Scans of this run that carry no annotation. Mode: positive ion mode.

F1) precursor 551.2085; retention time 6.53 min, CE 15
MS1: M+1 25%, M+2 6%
104.995 [161] 178.029 [128] 211.117 [137] 265.158 [125] 318.055 [163] 358.205 [266] 375.169 [229] 375.180 [1000] 375.245 [194] 376.179 [452] 377.230 [219] 472.162 [134] 507.158 [216] 508.724 [178]

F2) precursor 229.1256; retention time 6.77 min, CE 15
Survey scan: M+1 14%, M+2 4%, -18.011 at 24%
137.037 [79] 138.046 [224] 139.055 [96] 164.050 [802] 165.052 [83] 165.059 [122] 166.062 [235] 167.073 [182] 173.014 [93] 174.012 [80] 193.052 [1000] 194.056 [382] 200.026 [105] 202.023 [103]

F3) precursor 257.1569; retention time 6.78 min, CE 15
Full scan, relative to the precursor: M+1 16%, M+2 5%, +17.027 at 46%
164.050 [323] 166.066 [200] 167.073 [221] 192.068 [210] 193.053 [1000] 193.076 [577] 194.062 [204] 194.082 [165] 195.068 [235] 221.071 [730] 222.077 [872] 223.081 [137] 228.021 [349] 229.030 [148]

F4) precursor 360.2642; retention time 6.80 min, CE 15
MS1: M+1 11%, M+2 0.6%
103.053 [688] 134.060 [544] 141.024 [706] 147.117 [791] 148.111 [603] 167.073 [735] 187.061 [662] 213.053 [574] 219.177 [632] 244.120 [897] 263.182 [941] 319.010 [574] 327.054 [1000] 360.264 [559]

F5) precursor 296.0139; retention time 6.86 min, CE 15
105.069 [1000] 121.042 [698] 123.117 [748] 126.971 [533] 127.010 [558] 133.103 [761] 143.018 [756] 167.040 [543] 170.101 [584] 185.132 [634] 202.060 [571] 210.848 [634] 272.103 [672] 283.242 [609]

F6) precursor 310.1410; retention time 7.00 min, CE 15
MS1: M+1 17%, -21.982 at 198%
115.056 [458] 128.063 [404] 129.070 [385] 130.051 [442] 133.100 [376] 144.083 [385] 160.036 [555] 191.042 [432] 193.051 [520] 194.056 [451] 206.115 [582] 222.108 [414] 272.066 [413] 310.139 [1000]

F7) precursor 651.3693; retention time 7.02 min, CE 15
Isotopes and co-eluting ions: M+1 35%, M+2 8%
457.326 [52] 475.339 [1000] 476.335 [205] 476.348 [143] 477.343 [66] 511.227 [76] 651.369 [712]

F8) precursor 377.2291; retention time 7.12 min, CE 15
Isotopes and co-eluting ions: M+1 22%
105.069 [657] 109.100 [279] 115.056 [296] 116.056 [304] 129.939 [394] 130.039 [328] 165.020 [279] 173.029 [534] 209.134 [534] 273.089 [328] 330.883 [287] 339.162 [345] 370.749 [337] 377.229 [1000]

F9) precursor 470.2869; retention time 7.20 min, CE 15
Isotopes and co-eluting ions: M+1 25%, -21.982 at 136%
395.255 [20] 470.287 [1000]

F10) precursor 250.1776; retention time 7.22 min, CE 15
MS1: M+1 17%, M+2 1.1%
107.052 [575] 116.058 [617] 119.085 [681] 135.043 [596] 149.134 [617] 149.909 [936] 151.054 [596] 167.038 [638] 169.098 [535] 179.142 [745] 190.062 [873] 190.079 [1000] 205.157 [638] 208.118 [553]

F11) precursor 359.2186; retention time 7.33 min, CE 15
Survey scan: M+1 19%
129.878 [7] 156.051 [9] 160.842 [8] 168.212 [9] 207.772 [7] 222.000 [7] 226.216 [6] 236.212 [8] 249.051 [8] 270.961 [7] 277.810 [7] 333.067 [9] 347.934 [8] 359.219 [1000]

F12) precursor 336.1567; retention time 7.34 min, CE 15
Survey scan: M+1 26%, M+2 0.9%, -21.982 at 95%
121.023 [563] 127.960 [473] 167.086 [709] 175.113 [982] 183.091 [655] 191.079 [519] 202.100 [909] 205.156 [927] 209.061 [1000] 221.083 [582] 233.139 [509] 241.919 [473] 251.795 [527] 274.202 [473]

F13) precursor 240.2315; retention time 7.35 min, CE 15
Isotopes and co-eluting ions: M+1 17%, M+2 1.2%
105.072 [236] 124.928 [258] 128.058 [505] 129.037 [279] 149.134 [290] 152.060 [279] 154.061 [494] 159.046 [656] 160.088 [258] 194.062 [258] 207.187 [333] 214.118 [344] 225.126 [387] 240.235 [1000]

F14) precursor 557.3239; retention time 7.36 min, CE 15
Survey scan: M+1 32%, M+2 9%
140.070 [517] 175.090 [535] 302.716 [569] 332.101 [586] 336.180 [535] 359.214 [552] 380.253 [535] 385.145 [604] 460.054 [638] 498.172 [517] 506.687 [672] 518.276 [1000] 540.160 [621] 557.325 [620]

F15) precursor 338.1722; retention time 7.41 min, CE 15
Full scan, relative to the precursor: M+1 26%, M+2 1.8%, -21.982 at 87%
105.000 [167] 119.090 [387] 165.022 [340] 189.054 [209] 217.155 [1000] 217.162 [530] 219.166 [214] 257.086 [172] 257.148 [368] 257.154 [218] 258.156 [209] 281.142 [308] 284.136 [240] 321.258 [204]

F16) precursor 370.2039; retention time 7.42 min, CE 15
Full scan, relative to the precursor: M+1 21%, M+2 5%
164.051 [125] 193.052 [1000] 194.060 [118] 207.063 [78] 228.022 [263] 242.037 [95] 269.047 [393] 271.050 [101] 285.063 [80] 298.076 [70] 300.067 [135] 310.072 [228] 311.083 [134] 312.068 [108]

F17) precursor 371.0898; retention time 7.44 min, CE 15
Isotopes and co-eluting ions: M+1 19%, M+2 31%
193.053 [955] 194.057 [159] 228.020 [409] 230.018 [184] 269.048 [1000] 270.051 [232] 271.044 [357] 271.063 [200] 283.064 [121] 298.074 [360] 310.073 [583] 311.079 [249] 312.068 [131] 330.064 [187]

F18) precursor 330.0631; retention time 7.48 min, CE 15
164.051 [336] 193.052 [1000] 200.027 [235] 228.021 [430] 245.045 [242] 245.051 [344] 247.044 [233] 257.046 [426] 269.045 [172] 271.063 [594] 273.061 [170] 285.183 [246] 291.124 [181] 314.086 [177]

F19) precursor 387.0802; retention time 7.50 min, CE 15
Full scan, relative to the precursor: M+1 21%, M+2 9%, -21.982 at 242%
119.083 [646] 157.102 [562] 159.116 [849] 163.110 [507] 164.016 [493] 165.116 [671] 177.129 [493] 179.037 [603] 183.074 [739] 248.161 [657] 297.164 [479] 307.097 [574] 342.068 [534] 353.246 [1000]

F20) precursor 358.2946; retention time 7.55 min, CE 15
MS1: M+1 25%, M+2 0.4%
119.012 [498] 135.045 [1000] 157.102 [941] 176.081 [471] 185.098 [457] 250.123 [498] 287.060 [770] 299.061 [498] 300.983 [720] 321.185 [457] 323.198 [609] 329.069 [665] 341.187 [471] 343.113 [501]

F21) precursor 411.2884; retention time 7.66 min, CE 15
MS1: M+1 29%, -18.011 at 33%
122.979 [640] 125.052 [424] 140.080 [520] 145.101 [472] 183.115 [384] 233.234 [408] 268.181 [408] 284.335 [373] 294.276 [680] 306.006 [472] 317.144 [432] 371.406 [432] 402.663 [448] 411.288 [1000]

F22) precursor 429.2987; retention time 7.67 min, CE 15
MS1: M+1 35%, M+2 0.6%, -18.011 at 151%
128.063 [607] 159.112 [589] 195.117 [536] 206.071 [554] 209.214 [500] 215.141 [714] 225.149 [643] 235.081 [589] 255.095 [518] 265.158 [732] 300.195 [554] 322.652 [732] 380.773 [554] 411.295 [1000]

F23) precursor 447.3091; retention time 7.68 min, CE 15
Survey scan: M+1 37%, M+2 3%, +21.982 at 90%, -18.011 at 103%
149.942 [662] 157.105 [646] 185.888 [477] 187.031 [615] 191.087 [431] 232.080 [477] 262.851 [523] 296.066 [446] 299.200 [446] 303.086 [970] 346.668 [615] 347.152 [631] 411.286 [1000] 431.243 [492]

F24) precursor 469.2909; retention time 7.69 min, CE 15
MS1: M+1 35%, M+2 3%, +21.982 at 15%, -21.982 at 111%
219.942 [471] 227.232 [353] 283.131 [565] 319.193 [647] 338.834 [271] 339.091 [282] 339.156 [271] 350.318 [365] 383.259 [376] 400.241 [330] 429.230 [424] 435.246 [1000] 436.243 [718] 465.112 [659]

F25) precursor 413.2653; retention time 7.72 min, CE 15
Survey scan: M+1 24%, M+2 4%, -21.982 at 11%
172.879 [10] 175.804 [7] 206.792 [7] 216.108 [9] 227.042 [7] 286.226 [10] 306.101 [13] 315.257 [8] 320.368 [7] 322.882 [7] 326.161 [7] 373.169 [8] 398.865 [8] 413.264 [1000]

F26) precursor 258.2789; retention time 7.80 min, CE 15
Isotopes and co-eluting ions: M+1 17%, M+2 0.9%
108.088 [487] 108.847 [421] 128.881 [460] 136.075 [408] 154.996 [566] 176.831 [631] 185.063 [513] 193.807 [408] 199.060 [474] 202.966 [408] 208.194 [447] 213.898 [434] 227.177 [460] 258.276 [1000]

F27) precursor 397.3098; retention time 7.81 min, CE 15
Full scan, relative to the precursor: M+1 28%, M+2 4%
109.065 [254] 151.838 [320] 201.153 [360] 213.054 [1000] 255.175 [232] 263.176 [352] 290.163 [248] 317.941 [312] 325.196 [296] 340.800 [216] 348.354 [392] 365.172 [264] 368.191 [328] 397.310 [278]

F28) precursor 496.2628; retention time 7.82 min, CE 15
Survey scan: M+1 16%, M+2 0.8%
117.070 [633] 123.042 [653] 160.928 [490] 184.074 [653] 236.802 [653] 248.957 [529] 313.892 [694] 321.276 [633] 342.093 [816] 358.760 [714] 379.164 [612] 436.268 [531] 456.165 [510] 458.097 [1000]

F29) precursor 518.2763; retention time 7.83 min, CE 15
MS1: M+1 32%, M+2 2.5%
232.887 [62] 261.146 [64] 307.195 [61] 314.845 [64] 315.142 [57] 386.174 [64] 395.135 [57] 417.032 [50] 438.167 [62] 460.505 [50] 479.235 [59] 479.250 [53] 514.307 [57] 518.276 [1000]

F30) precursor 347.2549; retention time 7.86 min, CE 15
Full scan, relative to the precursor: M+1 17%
120.019 [123] 128.093 [132] 129.058 [126] 132.054 [117] 148.957 [111] 230.015 [177] 255.028 [216] 268.307 [156] 277.723 [123] 278.835 [117] 288.806 [114] 290.099 [132] 329.192 [141] 347.256 [1000]

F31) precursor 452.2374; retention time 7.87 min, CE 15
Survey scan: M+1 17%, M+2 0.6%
151.025 [113] 170.993 [127] 225.931 [148] 238.877 [120] 287.145 [117] 293.098 [159] 302.115 [141] 312.088 [120] 331.165 [145] 331.277 [141] 367.208 [117] 380.220 [138] 437.255 [148] 452.237 [1000]

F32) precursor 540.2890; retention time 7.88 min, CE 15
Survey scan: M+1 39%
131.017 [840] 138.092 [520] 229.093 [780] 266.874 [700] 313.100 [640] 338.862 [560] 347.212 [520] 421.191 [560] 439.122 [840] 441.898 [1000] 462.261 [560] 479.164 [520] 507.158 [680] 540.281 [620]

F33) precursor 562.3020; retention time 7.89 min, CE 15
230.074 [625] 258.925 [500] 282.873 [708] 299.182 [542] 326.102 [563] 354.762 [542] 359.216 [1000] 395.772 [521] 403.655 [813] 423.212 [584] 445.283 [542] 545.195 [729] 545.803 [563] 546.727 [896]

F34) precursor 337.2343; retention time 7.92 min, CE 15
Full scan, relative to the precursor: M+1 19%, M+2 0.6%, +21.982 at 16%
134.996 [213] 142.062 [139] 150.014 [153] 155.039 [185] 174.960 [231] 183.222 [160] 220.078 [146] 251.956 [149] 264.920 [142] 272.180 [142] 301.812 [139] 308.344 [142] 326.135 [167] 337.238 [1000]

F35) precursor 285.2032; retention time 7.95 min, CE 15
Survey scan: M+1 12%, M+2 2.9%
108.996 [553] 151.044 [553] 156.094 [1000] 163.124 [575] 165.069 [532] 169.083 [1000] 170.103 [489] 173.106 [532] 174.137 [681] 195.005 [830] 202.024 [553] 236.836 [894] 242.142 [596] 275.133 [575]

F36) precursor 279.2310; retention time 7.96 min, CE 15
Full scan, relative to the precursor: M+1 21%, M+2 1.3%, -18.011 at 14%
105.072 [341] 109.024 [558] 128.057 [341] 135.113 [294] 141.887 [310] 154.077 [294] 155.110 [573] 156.892 [356] 163.015 [449] 173.055 [387] 174.901 [310] 201.045 [1000] 201.051 [888] 248.781 [496]

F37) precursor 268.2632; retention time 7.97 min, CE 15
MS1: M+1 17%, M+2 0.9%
121.062 [452] 121.105 [1000] 123.001 [436] 130.934 [431] 158.096 [387] 159.113 [500] 167.078 [371] 173.110 [371] 194.057 [387] 199.075 [387] 229.149 [677] 238.163 [500] 243.227 [468] 252.047 [403]

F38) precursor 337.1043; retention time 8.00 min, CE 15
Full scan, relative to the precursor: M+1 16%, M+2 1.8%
132.999 [49] 141.022 [39] 151.885 [38] 193.052 [138] 217.272 [51] 220.196 [71] 228.021 [86] 236.821 [44] 255.036 [43] 266.715 [44] 269.849 [39] 299.075 [69] 307.192 [40] 337.105 [1000]

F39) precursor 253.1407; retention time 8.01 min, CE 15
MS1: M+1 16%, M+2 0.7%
101.024 [311] 109.101 [444] 117.055 [333] 122.975 [711] 131.087 [463] 140.918 [1000] 141.071 [867] 145.049 [333] 147.974 [489] 155.061 [978] 176.044 [333] 188.220 [422] 189.064 [355] 193.052 [333]

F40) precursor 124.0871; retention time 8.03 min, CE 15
109.026 [1000]

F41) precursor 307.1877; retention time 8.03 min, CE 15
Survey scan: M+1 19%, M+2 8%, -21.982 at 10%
117.070 [382] 123.047 [396] 134.097 [338] 148.990 [279] 152.984 [485] 187.885 [294] 189.162 [279] 193.056 [691] 194.060 [353] 197.137 [294] 212.170 [294] 228.020 [427] 289.059 [309] 307.190 [1000]

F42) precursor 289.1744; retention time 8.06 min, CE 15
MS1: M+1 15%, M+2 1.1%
107.084 [574] 107.989 [615] 119.019 [635] 135.046 [442] 158.896 [615] 165.021 [442] 168.139 [711] 186.074 [750] 197.128 [615] 204.074 [442] 209.085 [715] 247.037 [481] 269.062 [500] 289.171 [1000]

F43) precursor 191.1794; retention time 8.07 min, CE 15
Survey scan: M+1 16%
136.122 [518] 138.050 [786] 138.066 [303] 144.078 [282] 152.118 [286] 164.049 [1000] 165.055 [643] 175.061 [354] 176.069 [607]

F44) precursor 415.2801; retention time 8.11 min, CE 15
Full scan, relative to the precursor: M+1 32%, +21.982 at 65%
106.074 [656] 129.016 [781] 147.116 [717] 212.142 [906] 264.877 [625] 265.013 [593] 279.910 [843] 280.122 [781] 281.224 [968] 285.223 [593] 287.147 [812] 300.892 [656] 330.077 [1000] 371.238 [750]

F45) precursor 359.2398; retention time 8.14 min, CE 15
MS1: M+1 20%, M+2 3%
119.088 [30] 183.092 [30] 184.890 [34] 209.048 [89] 233.929 [31] 249.970 [48] 296.685 [35] 298.959 [34] 319.194 [74] 336.228 [35] 343.724 [31] 350.743 [55] 352.721 [35] 359.241 [1000]

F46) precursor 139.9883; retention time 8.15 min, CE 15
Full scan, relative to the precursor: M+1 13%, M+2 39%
100.957 [1000] 103.315 [786] 115.053 [842]

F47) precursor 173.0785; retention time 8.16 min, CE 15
108.024 [502] 130.065 [561] 141.058 [526] 158.097 [1000] 160.111 [502] 161.106 [491]

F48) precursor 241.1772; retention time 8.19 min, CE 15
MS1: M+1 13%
102.979 [492] 104.095 [885] 113.962 [639] 135.996 [606] 138.868 [639] 142.850 [541] 146.864 [475] 162.107 [1000] 174.886 [492] 175.946 [590] 207.925 [492] 221.007 [705] 223.075 [721] 229.948 [705]

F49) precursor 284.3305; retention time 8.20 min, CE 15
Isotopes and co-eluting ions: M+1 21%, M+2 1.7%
127.960 [426] 132.082 [333] 134.972 [278] 160.099 [278] 160.885 [463] 184.888 [537] 202.007 [278] 226.021 [425] 229.076 [278] 230.132 [296] 255.217 [426] 269.048 [444] 269.872 [278] 284.334 [1000]

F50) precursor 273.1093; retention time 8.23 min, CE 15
106.066 [279] 110.976 [338] 115.053 [397] 134.111 [206] 145.105 [1000] 146.030 [544] 149.922 [221] 161.129 [441] 171.116 [382] 188.104 [235] 255.214 [235] 256.168 [265] 258.058 [353]

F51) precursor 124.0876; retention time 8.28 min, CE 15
115.833 [1000]

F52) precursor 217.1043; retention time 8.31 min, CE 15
105.069 [815] 105.999 [556] 130.063 [556] 179.993 [1000] 213.962 [519]

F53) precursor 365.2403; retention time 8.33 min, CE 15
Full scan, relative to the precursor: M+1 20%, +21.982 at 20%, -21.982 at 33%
109.104 [297] 155.045 [394] 188.215 [239] 224.096 [274] 231.043 [268] 251.926 [245] 256.314 [304] 257.074 [239] 266.823 [298] 273.318 [227] 280.824 [274] 306.827 [233] 328.749 [239] 365.245 [1000]

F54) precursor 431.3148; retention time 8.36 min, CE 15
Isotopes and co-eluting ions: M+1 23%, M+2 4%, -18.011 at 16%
126.975 [590] 145.021 [564] 169.971 [590] 185.135 [744] 189.091 [615] 193.052 [1000] 240.015 [692] 278.861 [615] 316.123 [795] 321.149 [567] 328.883 [744] 344.314 [692] 349.176 [718] 365.162 [718]

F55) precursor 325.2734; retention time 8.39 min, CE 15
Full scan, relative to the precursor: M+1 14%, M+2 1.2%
101.980 [655] 128.096 [617] 135.901 [927] 153.069 [982] 163.023 [836] 167.086 [636] 167.105 [618] 174.864 [709] 186.148 [764] 205.051 [636] 210.252 [600] 216.007 [1000] 248.858 [927] 286.146 [600]

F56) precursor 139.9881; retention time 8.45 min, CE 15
115.055 [1000]

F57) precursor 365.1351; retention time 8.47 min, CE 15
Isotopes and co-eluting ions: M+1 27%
133.069 [741] 133.983 [983] 156.048 [828] 162.063 [776] 182.170 [896] 191.166 [811] 255.750 [724] 257.134 [862] 265.322 [759] 302.866 [741] 310.092 [793] 332.708 [1000] 348.270 [741] 365.135 [828]

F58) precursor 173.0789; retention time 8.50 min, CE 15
117.058 [1000] 118.067 [875] 156.042 [750] 159.101 [825] 161.095 [750] 168.128 [875]

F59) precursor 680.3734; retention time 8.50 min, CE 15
150.979 [14] 184.890 [16] 246.820 [22] 375.201 [26] 428.184 [21] 432.781 [16] 440.015 [18] 493.265 [14] 526.726 [22] 586.032 [16] 614.841 [14] 623.204 [17] 631.320 [28] 680.374 [1000]

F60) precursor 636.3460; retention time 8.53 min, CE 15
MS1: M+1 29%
146.985 [13] 327.038 [17] 366.687 [15] 384.737 [16] 411.362 [18] 456.214 [14] 471.754 [13] 475.527 [17] 528.389 [13] 570.309 [16] 579.569 [14] 600.136 [18] 603.688 [15] 636.345 [1000]

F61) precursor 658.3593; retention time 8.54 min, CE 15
155.150 [80] 184.889 [312] 252.874 [160] 287.055 [68] 314.189 [92] 403.703 [68] 409.219 [90] 443.137 [66] 504.766 [95] 506.833 [97] 582.513 [75] 613.060 [92] 615.340 [75] 658.360 [1000]

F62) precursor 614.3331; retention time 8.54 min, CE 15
227.130 [16] 244.882 [13] 332.810 [24] 346.782 [12] 350.024 [12] 376.211 [17] 417.774 [32] 509.857 [19] 510.557 [17] 530.891 [24] 577.634 [12] 583.213 [20] 607.184 [13] 614.333 [1000]

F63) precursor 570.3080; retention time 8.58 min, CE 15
133.067 [37] 182.896 [25] 184.891 [29] 240.918 [23] 245.268 [26] 371.838 [48] 384.351 [31] 419.225 [28] 420.682 [27] 463.248 [27] 479.442 [26] 484.768 [24] 518.718 [26] 570.308 [1000]

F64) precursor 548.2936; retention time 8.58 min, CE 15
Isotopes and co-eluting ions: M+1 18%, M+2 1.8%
164.914 [38] 186.937 [40] 199.096 [33] 217.175 [40] 257.135 [33] 272.986 [34] 327.841 [33] 365.131 [51] 398.210 [58] 435.220 [40] 463.194 [39] 486.939 [45] 539.505 [48] 548.294 [1000]

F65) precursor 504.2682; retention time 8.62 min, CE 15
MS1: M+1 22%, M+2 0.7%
199.082 [600] 230.897 [417] 251.166 [517] 265.222 [383] 297.121 [534] 332.848 [717] 352.112 [433] 377.195 [417] 431.216 [400] 437.206 [767] 443.804 [450] 444.282 [517] 449.285 [433] 504.267 [1000]

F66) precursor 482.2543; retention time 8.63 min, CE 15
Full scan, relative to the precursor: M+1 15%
128.954 [259] 134.083 [234] 145.100 [208] 162.943 [260] 262.011 [285] 290.127 [260] 316.165 [1000] 338.090 [546] 342.847 [221] 359.201 [273] 386.081 [312] 439.345 [299] 439.859 [390] 459.702 [234]

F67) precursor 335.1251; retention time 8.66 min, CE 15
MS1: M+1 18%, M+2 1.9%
107.057 [105] 113.044 [62] 182.851 [60] 186.956 [102] 237.127 [55] 252.732 [81] 260.993 [53] 268.074 [59] 273.259 [57] 277.844 [64] 278.062 [84] 295.762 [74] 333.188 [56] 335.127 [1000]

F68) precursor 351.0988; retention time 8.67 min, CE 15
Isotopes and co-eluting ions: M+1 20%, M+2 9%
184.886 [580] 217.079 [460] 223.165 [300] 230.141 [1000] 253.001 [336] 255.121 [300] 256.878 [880] 263.807 [780] 275.971 [360] 277.917 [420] 297.099 [360] 309.279 [360] 311.254 [340] 324.100 [460]

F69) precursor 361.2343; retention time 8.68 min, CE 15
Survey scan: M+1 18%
120.090 [16] 132.077 [15] 159.141 [21] 182.027 [16] 211.097 [15] 219.107 [21] 246.170 [26] 249.111 [22] 274.128 [15] 285.875 [20] 306.095 [15] 327.836 [15] 344.201 [19] 361.235 [1000]

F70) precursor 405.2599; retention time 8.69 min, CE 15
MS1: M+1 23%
126.985 [25] 135.100 [20] 140.067 [15] 224.093 [15] 261.830 [19] 278.237 [14] 302.887 [21] 305.089 [25] 324.192 [22] 346.785 [20] 348.815 [30] 373.395 [14] 381.818 [14] 405.260 [1000]

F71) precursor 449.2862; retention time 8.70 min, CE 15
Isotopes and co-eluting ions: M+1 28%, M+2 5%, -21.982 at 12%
112.894 [103] 144.926 [117] 184.887 [234] 186.887 [202] 215.091 [189] 275.083 [121] 277.169 [229] 299.916 [99] 311.130 [157] 356.366 [108] 363.151 [126] 383.179 [153] 436.276 [117] 449.290 [1000]

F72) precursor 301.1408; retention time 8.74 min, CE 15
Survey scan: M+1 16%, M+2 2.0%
100.089 [643] 103.930 [369] 119.891 [501] 139.903 [444] 170.126 [369] 236.161 [520] 249.168 [586] 249.984 [387] 251.265 [425] 260.107 [378] 274.161 [520] 280.100 [473] 281.011 [699] 301.142 [1000]

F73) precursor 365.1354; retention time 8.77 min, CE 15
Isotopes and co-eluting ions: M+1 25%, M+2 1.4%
107.086 [855] 142.956 [274] 184.889 [936] 195.069 [500] 240.920 [242] 243.093 [242] 249.084 [274] 259.237 [371] 300.883 [1000] 365.133 [903]

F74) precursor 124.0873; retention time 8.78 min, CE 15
124.060 [1000] 124.091 [1000]

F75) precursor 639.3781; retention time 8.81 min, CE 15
189.094 [227] 256.961 [216] 281.021 [188] 292.795 [194] 333.193 [221] 379.067 [210] 400.946 [188] 417.231 [188] 496.295 [199] 533.198 [503] 545.805 [188] 615.064 [238] 639.377 [540] 639.387 [1000]

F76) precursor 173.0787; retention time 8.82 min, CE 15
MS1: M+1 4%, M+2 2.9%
118.065 [478] 131.077 [891] 158.096 [1000] 161.097 [435]

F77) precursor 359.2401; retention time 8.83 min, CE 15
133.064 [76] 178.096 [87] 184.888 [98] 200.147 [121] 209.047 [113] 229.034 [98] 241.867 [75] 244.012 [91] 250.073 [72] 266.098 [98] 287.355 [72] 289.157 [83] 290.088 [76] 359.239 [1000]

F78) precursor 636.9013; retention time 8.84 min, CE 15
244.847 [558] 282.818 [750] 303.865 [692] 347.249 [539] 365.151 [1000] 385.174 [635] 386.179 [539] 451.224 [519] 486.121 [539] 500.464 [500] 503.104 [962] 510.227 [1000] 532.976 [481] 583.017 [673]

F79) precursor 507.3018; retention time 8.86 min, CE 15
132.065 [67] 227.912 [97] 279.215 [88] 311.865 [72] 353.179 [101] 373.863 [72] 378.771 [73] 387.112 [67] 408.698 [96] 447.223 [98] 447.231 [104] 494.279 [99] 497.778 [75] 507.302 [1000]

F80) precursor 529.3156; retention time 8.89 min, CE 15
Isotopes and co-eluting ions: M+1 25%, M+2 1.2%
102.982 [123] 104.106 [208] 184.891 [274] 217.046 [142] 284.268 [123] 302.796 [123] 381.110 [151] 387.287 [132] 469.255 [146] 469.265 [152] 471.273 [228] 471.287 [1000] 473.734 [250] 511.281 [132]

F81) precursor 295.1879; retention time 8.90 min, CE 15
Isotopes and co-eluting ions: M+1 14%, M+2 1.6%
116.050 [385] 155.869 [820] 169.078 [487] 173.054 [1000] 173.881 [949] 191.128 [615] 211.152 [385] 236.122 [769] 237.114 [513] 255.113 [590] 256.265 [744] 262.078 [513] 278.139 [436]

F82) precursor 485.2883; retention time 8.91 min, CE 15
140.071 [168] 229.084 [163] 261.223 [560] 281.070 [266] 282.875 [293] 302.803 [158] 312.094 [337] 313.127 [163] 398.302 [234] 428.211 [158] 429.315 [152] 443.250 [391] 444.264 [217] 485.284 [1000]

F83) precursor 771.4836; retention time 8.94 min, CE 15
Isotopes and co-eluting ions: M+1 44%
117.840 [6] 401.412 [7] 419.231 [5] 517.424 [7] 685.369 [9] 685.386 [8] 771.484 [1000]

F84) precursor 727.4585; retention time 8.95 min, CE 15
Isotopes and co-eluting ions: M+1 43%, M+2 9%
375.196 [6] 435.217 [8] 463.253 [6] 641.351 [14] 642.352 [18] 669.376 [7] 727.458 [1000]

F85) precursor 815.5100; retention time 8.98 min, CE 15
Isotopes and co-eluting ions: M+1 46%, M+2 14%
106.951 [36] 184.071 [79] 197.982 [39] 310.306 [29] 357.919 [45] 427.320 [28] 508.774 [34] 570.723 [30] 608.555 [44] 611.855 [28] 697.297 [25] 769.488 [28] 802.445 [29] 815.513 [1000]

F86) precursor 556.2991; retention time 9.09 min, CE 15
137.110 [146] 208.942 [110] 222.136 [146] 296.993 [128] 316.205 [139] 391.203 [121] 453.717 [131] 462.206 [149] 475.142 [156] 486.484 [139] 508.781 [220] 541.427 [117] 556.295 [1000] 556.303 [462]

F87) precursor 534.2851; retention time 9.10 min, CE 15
178.992 [329] 230.766 [361] 240.103 [351] 250.178 [457] 271.152 [395] 284.843 [499] 311.281 [329] 397.441 [361] 427.704 [478] 473.229 [839] 477.229 [361] 477.569 [414] 507.278 [393] 534.283 [1000]

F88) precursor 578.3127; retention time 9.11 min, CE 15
137.005 [333] 222.910 [486] 266.871 [562] 283.268 [371] 308.901 [428] 331.226 [543] 355.166 [457] 355.818 [267] 381.206 [419] 395.342 [324] 420.046 [371] 473.266 [276] 524.881 [314] 578.309 [1000]

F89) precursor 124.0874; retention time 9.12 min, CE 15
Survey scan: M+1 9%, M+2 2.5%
109.924 [473] 124.088 [1000]

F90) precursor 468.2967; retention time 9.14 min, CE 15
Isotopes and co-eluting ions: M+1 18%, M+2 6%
212.181 [167] 216.156 [154] 250.796 [159] 250.831 [115] 255.744 [175] 334.232 [146] 351.431 [144] 397.331 [152] 434.941 [133] 436.148 [162] 448.085 [123] 453.915 [154] 464.205 [118] 468.297 [1000]

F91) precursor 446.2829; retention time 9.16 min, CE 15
144.928 [65] 184.096 [80] 184.888 [499] 185.164 [63] 185.886 [91] 200.868 [105] 246.882 [60] 290.833 [71] 304.853 [77] 325.301 [103] 360.897 [88] 369.296 [60] 402.219 [80] 446.281 [1000]

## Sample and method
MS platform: Waters SYNAPT G2-S
